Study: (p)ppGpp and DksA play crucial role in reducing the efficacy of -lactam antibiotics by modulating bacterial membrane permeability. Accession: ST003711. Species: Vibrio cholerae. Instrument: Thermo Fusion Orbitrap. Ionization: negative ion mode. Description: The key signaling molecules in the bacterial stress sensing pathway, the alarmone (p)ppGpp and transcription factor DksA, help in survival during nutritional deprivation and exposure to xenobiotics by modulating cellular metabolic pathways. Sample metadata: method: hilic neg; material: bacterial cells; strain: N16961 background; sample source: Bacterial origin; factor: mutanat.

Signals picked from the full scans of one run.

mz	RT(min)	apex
820.339	2.35	1.8e4
925.681	2.35	1.7e4
586.664	2.35	1.7e4
639.667	2.35	1.7e4
701.644	2.35	1.6e4
892.508	2.35	1.6e4
890.012	2.35	1.6e4
332.479	2.35	1.6e4
843.738	2.35	1.5e4
836.259	2.35	1.5e4
836.342	2.35	1.5e4
980.347	2.35	1.3e4
589.327	2.35	1.3e4
878.758	2.35	1.3e4
924.349	2.35	1.1e4
277.478	2.35	1.1e4
749.667	2.35	1.1e4
818.342	2.35	1.1e4
405.992	2.35	1.0e4
842.319	2.35	1.0e4
733.998	2.35	9.3e3
319.241	2.35	8.1e3
498.325	2.38	5.2e4
497.660	2.38	4.8e4
500.322	2.38	4.3e4
675.668	2.38	3.4e4
481.323	2.38	2.9e4
552.660	2.38	2.9e4
516.659	2.38	2.8e4
246.982	2.38	2.8e4
384.483	2.38	2.5e4
358.980	2.38	2.4e4
299.986	2.38	2.2e4
488.493	2.38	2.2e4
501.654	2.38	2.0e4
675.003	2.38	1.9e4
428.320	2.38	1.9e4
926.345	2.38	1.9e4
606.995	2.38	1.7e4
385.482	2.38	1.7e4
434.491	2.38	1.6e4
943.347	2.38	1.6e4
519.987	2.38	1.5e4
702.975	2.38	1.5e4
781.009	2.38	1.4e4
570.993	2.38	1.4e4
274.483	2.38	1.2e4
691.339	2.38	1.2e4
929.009	2.38	1.2e4
252.974	2.38	1.1e4
112.985	2.41	5.2e4
102.019	2.41	4.2e4
129.019	2.41	3.4e4
197.013	2.41	3.1e4
144.066	2.41	2.5e4
187.098	2.41	2.2e4
161.905	2.41	1.5e4
176.039	2.41	9.2e3
719.487	2.44	4.6e4
131.035	2.44	4.3e4
171.043	2.44	3.7e4
173.082	2.44	3.7e4
88.004	2.44	3.6e4
265.148	2.44	3.6e4
142.051	2.44	3.4e4
73.029	2.44	3.3e4
158.939	2.44	3.2e4
98.025	2.44	3.0e4
261.113	2.44	3.0e4
215.129	2.44	2.8e4
158.082	2.44	2.8e4
71.014	2.44	2.7e4
745.503	2.44	2.1e4
151.061	2.44	1.9e4
159.066	2.44	1.9e4
112.999	2.44	1.2e4
686.477	2.44	1.2e4
112.040	2.44	1.1e4
114.894	2.44	8.7e3
128.892	2.47	4.8e4
143.071	2.47	4.3e4
166.835	2.47	4.0e4
146.046	2.47	3.8e4
186.828	2.47	3.2e4
194.906	2.47	3.0e4
164.839	2.47	3.0e4
222.968	2.47	2.8e4
259.096	2.47	2.7e4
269.212	2.47	2.6e4
149.061	2.47	2.3e4
277.096	2.47	2.1e4
115.921	2.47	2.1e4
96.922	2.47	2.0e4
131.071	2.47	1.9e4
166.984	2.47	1.9e4
168.832	2.47	1.8e4
184.038	2.47	1.8e4
187.061	2.47	1.6e4
82.954	2.47	1.5e4
145.087	2.47	1.4e4
